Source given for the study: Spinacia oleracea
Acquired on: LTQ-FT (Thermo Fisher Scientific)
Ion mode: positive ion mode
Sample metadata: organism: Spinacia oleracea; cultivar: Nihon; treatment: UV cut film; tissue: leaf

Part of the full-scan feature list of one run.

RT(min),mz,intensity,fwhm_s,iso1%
36.98,761.445,1.5e4,14,-
36.98,1026.488,1.5e4,13,-
36.98,1054.405,1.3e4,12,-
36.98,1052.409,1.2e4,13,-
36.98,345.538,1.2e4,13,-
36.98,696.349,1.1e4,7,-
36.98,1097.703,9.4e3,9,-
36.98,460.708,8.2e3,31,-
37.01,1105.691,2.9e4,14,-
37.01,394.902,2.4e4,14,-
37.01,502.603,2.1e4,21,-
37.01,253.080,2.0e4,12,-
37.01,368.574,2.0e4,11,-
37.01,327.692,1.3e4,15,-
37.01,425.269,9.9e3,17,-
37.01,839.430,9.9e3,7,-
37.01,704.335,9.8e3,12,108
37.01,223.515,9.1e3,14,-
37.01,394.926,8.9e3,12,-
37.01,1126.691,8.2e3,28,-
37.04,502.609,2.6e4,10,-
37.04,921.437,2.5e4,20,-
37.04,460.726,2.3e4,12,-
37.04,460.722,2.0e4,14,-
37.04,394.906,1.8e4,21,-
37.04,368.582,1.7e4,14,-
37.04,747.429,1.7e4,13,42
37.04,368.578,1.5e4,14,-
37.04,610.212,1.1e4,40,-
37.04,345.542,1.0e4,21,-
37.07,1382.089,2.3e4,16,-
37.07,861.361,2.2e4,14,55
37.07,126.544,1.6e4,15,-
37.10,691.087,3.1e4,21,-
37.10,394.910,2.5e4,15,-
37.10,789.813,2.2e4,12,-
37.10,425.286,2.1e4,10,-
37.10,394.919,1.8e4,12,-
37.10,394.914,1.7e4,14,-
37.10,614.317,1.7e4,15,-
37.10,460.732,1.5e4,17,-
37.10,425.297,1.5e4,10,-
37.10,345.545,1.2e4,20,-
37.10,691.108,1.1e4,17,-
37.10,368.592,9.7e3,17,-
37.13,614.306,2.6e4,21,-
37.13,552.877,2.2e4,17,-
37.13,425.291,1.6e4,23,-
37.13,368.586,1.1e4,23,-
37.16,236.184,2.1e4,17,-
37.18,541.282,2.4e4,15,-
37.18,308.001,1.7e4,19,-
37.21,963.296,2.1e4,18,-
37.24,309.998,1.6e4,34,-
37.24,963.045,1.5e4,31,-
37.24,963.798,9.6e3,18,-
37.26,350.117,2.3e4,24,-
37.26,551.353,1.6e4,20,-
37.29,460.723,9.9e3,12,-
37.32,963.548,1.4e4,10,-
37.35,236.184,2.5e4,33,-
37.35,691.059,1.9e4,9,-
37.35,614.279,1.8e4,14,-
37.35,552.853,1.6e4,10,-
37.35,308.001,1.6e4,21,-
37.35,502.596,1.2e4,14,-
37.41,614.268,8.6e3,20,-
37.44,350.117,2.3e4,18,-
37.44,470.358,8.6e3,58,-
37.46,1095.567,2.5e4,11,68
37.46,973.576,2.4e4,7,41
37.46,325.238,2.4e4,11,-
37.46,990.602,2.3e4,7,48
37.46,552.881,1.8e4,7,-
37.46,1053.561,1.6e4,11,116
37.46,425.295,1.3e4,9,-
37.46,546.328,1.1e4,9,-
37.46,921.454,1.1e4,12,-
37.46,460.734,1.1e4,9,-
37.49,691.110,2.1e4,11,-
37.49,469.280,1.9e4,12,39
37.49,552.891,1.9e4,9,-
37.49,836.402,1.7e4,9,-
37.49,509.273,9.8e3,11,-
37.53,541.282,2.6e4,29,-
37.53,691.084,2.1e4,20,-
37.53,552.873,1.3e4,19,-
37.53,1105.722,1.3e4,50,-
37.56,921.437,1.2e4,39,-
37.61,182.160,1.7e4,8,-
37.61,789.803,1.6e4,21,-
37.61,502.612,1.4e4,20,-
37.61,425.287,1.2e4,28,-
37.61,460.726,1.1e4,26,-
37.61,368.583,8.8e3,21,-
37.63,691.077,1.8e4,10,-
37.63,1382.115,1.2e4,25,-
37.66,615.405,3.0e4,17,45
37.66,614.281,1.5e4,11,-
37.66,552.856,1.3e4,7,-
37.66,394.900,9.5e3,12,-
37.66,426.262,9.0e3,10,-
37.66,425.277,8.5e3,13,-
37.78,552.881,1.4e4,9,-
37.78,308.001,1.3e4,14,-
37.78,425.295,1.0e4,10,-
37.81,807.382,2.1e4,27,44
37.84,309.998,1.6e4,22,-
37.84,691.057,9.1e3,13,-
37.87,236.184,2.2e4,9,-
37.87,691.069,1.6e4,24,-
37.87,614.289,1.6e4,11,-
37.87,552.861,1.4e4,11,-
37.87,789.791,1.4e4,16,-
37.87,253.086,9.4e3,18,-
37.90,425.280,8.1e3,7,-
37.99,541.282,2.8e4,18,-
37.99,691.089,2.1e4,27,-
37.99,552.868,1.4e4,20,-
37.99,381.036,1.2e4,118,-
37.99,394.914,1.0e4,11,-
37.99,304.640,8.7e3,31,-
38.01,425.289,1.1e4,22,-
38.04,951.549,2.3e4,8,51
38.04,614.303,1.8e4,8,-
38.04,552.873,1.7e4,10,-
38.04,238.138,1.5e4,8,-
38.04,1048.052,8.8e3,8,102
38.06,460.713,8.9e3,10,-
38.06,502.595,8.3e3,21,-
38.09,614.298,1.9e4,27,-
38.09,1431.120,1.4e4,24,-
38.09,921.427,1.1e4,15,-
38.12,541.617,1.3e4,39,-
38.12,1382.120,1.1e4,16,-
38.14,541.282,2.8e4,34,-
38.14,789.829,1.3e4,5,-
38.14,394.923,1.0e4,19,-
38.17,1073.589,2.7e4,25,103
38.17,1074.341,2.2e4,24,-
38.17,1431.454,2.0e4,21,-
38.17,691.078,1.6e4,29,-
38.17,1105.697,9.4e3,36,-
38.20,1432.123,1.3e4,24,-
38.20,1073.339,8.7e3,23,-
38.20,253.086,8.4e3,9,-
38.23,1382.152,1.1e4,15,-
38.26,1431.788,1.8e4,21,26
38.26,614.310,1.7e4,11,-
38.26,552.882,1.5e4,18,-
38.26,789.818,1.4e4,13,-
38.26,833.520,1.1e4,84,-
38.26,394.918,1.0e4,24,-
38.26,460.740,9.2e3,17,-
38.30,435.251,2.9e4,49,23
38.30,691.097,1.8e4,11,-
38.30,1105.736,1.0e4,15,-
38.30,425.293,9.4e3,42,-
38.30,460.735,9.2e3,15,-
38.33,789.852,8.9e3,16,-
38.33,552.892,8.5e3,20,-
38.36,551.353,1.8e4,64,-
38.39,1105.711,1.0e4,11,-
38.39,394.904,9.1e3,15,-
38.39,359.077,8.3e3,9,-
38.42,696.418,2.1e4,9,32
38.42,614.288,1.3e4,13,-
38.42,253.086,8.8e3,27,-
38.42,661.381,8.5e3,9,-
38.45,608.286,8.9e3,13,-
38.48,691.066,1.4e4,11,-
38.57,691.060,1.2e4,13,-
38.60,541.282,2.6e4,20,-
38.60,236.184,2.3e4,49,-
38.60,614.306,1.5e4,29,-
38.66,350.117,2.7e4,115,-
38.66,309.998,1.9e4,47,-
38.66,614.292,1.8e4,29,-
38.69,691.108,1.6e4,9,-
38.69,614.319,1.6e4,11,-
38.69,552.889,1.5e4,13,-
38.69,789.832,1.4e4,11,-
38.69,394.921,1.0e4,23,-
38.75,236.184,2.2e4,7,-
38.75,502.615,1.0e4,14,-
38.75,253.086,9.3e3,37,-
38.78,812.419,1.2e4,25,-
38.81,552.855,9.9e3,27,-
38.84,236.184,2.3e4,7,-
38.84,691.094,1.6e4,34,-
38.84,729.495,1.2e4,149,-
38.84,541.616,9.5e3,34,-
38.87,308.001,1.6e4,19,-
38.90,423.275,1.2e4,11,23
38.93,541.282,2.3e4,14,-
38.93,833.520,1.5e4,80,-
38.93,452.278,1.2e4,14,-
38.99,691.072,1.5e4,18,-
38.99,520.268,1.5e4,12,20
38.99,460.725,1.0e4,35,-
39.02,394.911,9.6e3,52,-
39.02,382.030,9.2e3,37,-
39.04,809.397,1.6e4,35,-
39.04,435.251,1.0e4,28,-
39.10,691.109,9.5e3,10,-
39.19,517.338,9.5e3,11,36
39.19,750.508,8.2e3,88,-
39.22,366.337,1.5e4,9,-
39.22,834.523,8.2e3,48,46
39.25,541.282,2.0e4,24,-
39.25,691.086,1.5e4,9,-
39.31,621.272,2.7e4,128,-
39.37,691.099,2.0e4,5,-
39.37,614.312,1.9e4,7,-
39.37,308.001,1.9e4,10,-
39.37,552.880,1.5e4,23,-
39.37,789.819,1.5e4,51,-
39.37,394.920,1.2e4,14,-
39.37,460.735,1.2e4,26,-
39.37,551.855,1.2e4,70,-
39.37,502.622,1.2e4,7,-
39.37,921.456,1.1e4,9,-
39.37,425.296,1.1e4,7,-
39.39,845.543,3.0e4,9,57
39.39,1211.616,1.6e4,12,82
39.39,1111.584,1.6e4,12,114
39.39,1105.735,1.1e4,35,-
39.39,622.275,1.1e4,94,-
39.39,641.295,1.0e4,12,-
39.39,1049.312,1.0e4,21,-
39.42,585.328,2.7e4,10,32
39.42,1050.314,1.4e4,26,-
39.42,1222.700,1.4e4,9,67
39.42,625.321,1.4e4,12,-
39.42,211.637,1.2e4,10,-
39.42,673.392,9.1e3,9,-
39.45,502.605,1.0e4,23,-
39.45,1399.083,9.7e3,23,72
39.48,614.320,1.1e4,11,-
39.48,502.624,8.2e3,9,-
39.51,764.533,1.5e4,92,-
39.51,812.419,1.0e4,45,-
39.54,1049.814,3.2e4,28,-
39.54,1049.564,2.2e4,37,116
39.54,309.998,1.6e4,64,-
39.57,747.506,2.8e4,148,53
39.57,551.353,1.5e4,64,-
39.57,691.088,1.4e4,9,-
39.60,1399.416,8.6e3,30,-
39.63,541.282,2.4e4,25,-
39.66,350.117,2.5e4,10,21
39.66,236.184,2.3e4,37,14
39.69,691.098,2.2e4,9,-
39.69,394.918,1.3e4,9,-
39.69,460.735,1.2e4,24,-
39.69,368.588,9.6e3,30,-
39.72,614.316,1.3e4,10,-
39.72,552.886,1.1e4,8,-
39.72,259.161,1.0e4,8,33
39.72,502.626,8.5e3,9,-
39.74,509.288,2.2e4,30,-
39.74,1382.109,1.5e4,24,-
39.77,1469.428,2.9e4,11,190
39.77,614.293,2.5e4,9,-
39.77,1126.603,2.3e4,12,68
39.77,921.424,1.3e4,14,-
39.77,172.778,1.0e4,11,-
39.77,368.581,9.1e3,19,-
39.79,691.077,2.4e4,8,-
39.79,552.868,2.1e4,32,-
39.79,259.162,1.9e4,9,18
39.79,789.800,1.7e4,9,-
39.79,1102.319,1.6e4,14,-
39.79,394.908,1.5e4,28,-
39.79,460.724,1.5e4,25,-
39.79,502.608,1.4e4,23,-
39.79,1035.646,1.4e4,8,48
39.79,1105.701,1.4e4,32,-
39.79,425.283,1.4e4,21,-
39.79,239.146,1.0e4,8,-
39.79,337.274,8.9e3,8,-
39.82,995.613,2.6e4,9,47
39.82,551.353,1.4e4,23,-
39.82,382.030,8.5e3,48,-
39.82,253.086,8.1e3,35,-
39.84,308.001,1.9e4,27,-
39.84,955.581,1.8e4,8,52
39.84,309.998,1.6e4,13,-
39.84,394.912,1.2e4,35,-
39.84,239.146,1.0e4,6,-
39.84,159.434,8.0e3,8,-
39.87,614.300,1.9e4,23,-
39.87,1382.129,1.2e4,17,-
39.87,425.288,1.1e4,25,-
39.92,378.030,8.6e3,57,-
39.98,541.282,2.0e4,15,-
39.98,449.267,1.7e4,46,-
39.98,614.307,1.6e4,12,-
39.98,394.915,1.1e4,20,-
40.01,236.184,2.2e4,18,-
40.01,493.338,2.0e4,11,40
40.01,691.086,1.9e4,22,-
40.01,677.373,9.8e3,9,-
40.01,1137.611,8.8e3,9,127
40.04,614.281,1.6e4,30,-
40.04,1263.669,1.3e4,12,99
40.04,789.787,1.2e4,16,-
40.04,284.331,1.0e4,9,-
40.04,614.272,9.5e3,16,-
40.04,394.896,8.1e3,18,-
40.07,309.998,1.3e4,7,-
40.07,440.278,1.3e4,13,-
40.07,381.036,1.2e4,72,-
40.10,691.074,1.9e4,57,-
40.10,552.864,1.5e4,42,-
40.10,789.803,1.4e4,15,-
40.13,921.406,1.0e4,20,-
40.19,789.777,1.2e4,13,-
40.22,308.001,1.7e4,56,-
40.22,309.998,1.6e4,11,-
40.25,541.617,8.7e3,34,62
40.34,921.429,9.1e3,21,-
40.37,309.998,1.5e4,11,-
40.40,794.406,8.4e3,28,-
40.43,439.358,1.1e4,16,-
40.43,394.896,1.0e4,9,-
40.43,425.270,8.4e3,21,-
40.49,793.403,2.5e4,26,-
40.49,239.146,1.5e4,7,-
40.51,1049.062,1.1e4,13,95
40.51,394.907,9.2e3,8,-
40.51,1086.569,9.2e3,17,71
40.51,552.881,9.1e3,8,-
40.54,342.337,3.1e4,8,17
40.54,1270.690,1.6e4,12,61
40.57,614.271,1.3e4,10,-
40.57,552.846,1.1e4,12,-
40.59,614.289,1.7e4,44,-
40.59,552.856,1.6e4,8,-
40.59,789.789,1.5e4,22,-
40.59,1382.095,1.1e4,26,-
40.59,394.900,1.1e4,19,-
40.59,425.277,9.4e3,16,-
40.65,350.117,2.7e4,62,-
40.68,1159.661,2.1e4,17,230
40.68,789.772,1.1e4,22,-
40.71,599.411,2.4e4,11,37
40.71,789.812,1.7e4,11,-
40.71,1123.598,1.6e4,11,63
40.71,552.877,1.6e4,7,-
40.71,921.442,1.2e4,12,-
40.71,705.407,1.0e4,9,-
40.71,460.733,8.3e3,17,-
40.74,353.269,1.6e4,11,-
40.74,309.998,1.6e4,24,-
40.74,1067.575,1.1e4,9,108
40.77,789.798,1.3e4,16,-
40.77,1105.700,1.1e4,11,-
40.80,551.353,1.8e4,75,25
40.80,614.297,1.7e4,17,-
40.80,552.868,1.6e4,28,-
40.80,394.911,1.2e4,14,-
40.80,425.286,1.2e4,11,-
40.80,502.608,1.1e4,30,-
40.80,460.725,1.0e4,17,-
40.86,784.588,1.1e4,278,-
40.89,435.251,1.3e4,43,-
40.92,308.001,1.7e4,20,-
40.92,614.308,1.7e4,13,-
40.92,637.381,1.6e4,12,32
40.92,552.876,1.3e4,22,-
40.92,394.914,1.3e4,6,-
40.92,502.615,1.1e4,22,-
40.92,460.731,1.1e4,19,-
40.92,425.291,1.1e4,22,-
40.95,493.338,2.9e4,12,28
40.95,1263.668,1.8e4,12,73
40.95,677.373,1.5e4,13,27
40.95,1137.612,1.1e4,10,116
40.95,614.275,9.6e3,22,-
40.95,693.347,9.3e3,12,-
40.95,1326.804,9.0e3,10,80
41.02,541.282,2.8e4,76,-
41.02,691.103,1.5e4,8,-
41.02,812.419,9.9e3,48,-
41.02,786.494,8.3e3,39,-
41.05,309.998,1.9e4,22,-
41.05,378.030,8.4e3,20,-
41.11,541.616,1.1e4,16,-
41.14,236.184,2.4e4,28,-
41.20,308.001,1.9e4,27,-
41.23,353.269,2.1e4,12,-
41.23,681.407,1.3e4,13,37
41.26,257.660,8.6e3,8,-
41.30,236.184,2.5e4,10,-
41.30,691.092,2.4e4,23,-
41.30,614.310,2.3e4,8,-
41.30,789.818,2.0e4,10,-
41.30,552.878,1.9e4,12,-
41.30,394.917,1.7e4,17,-
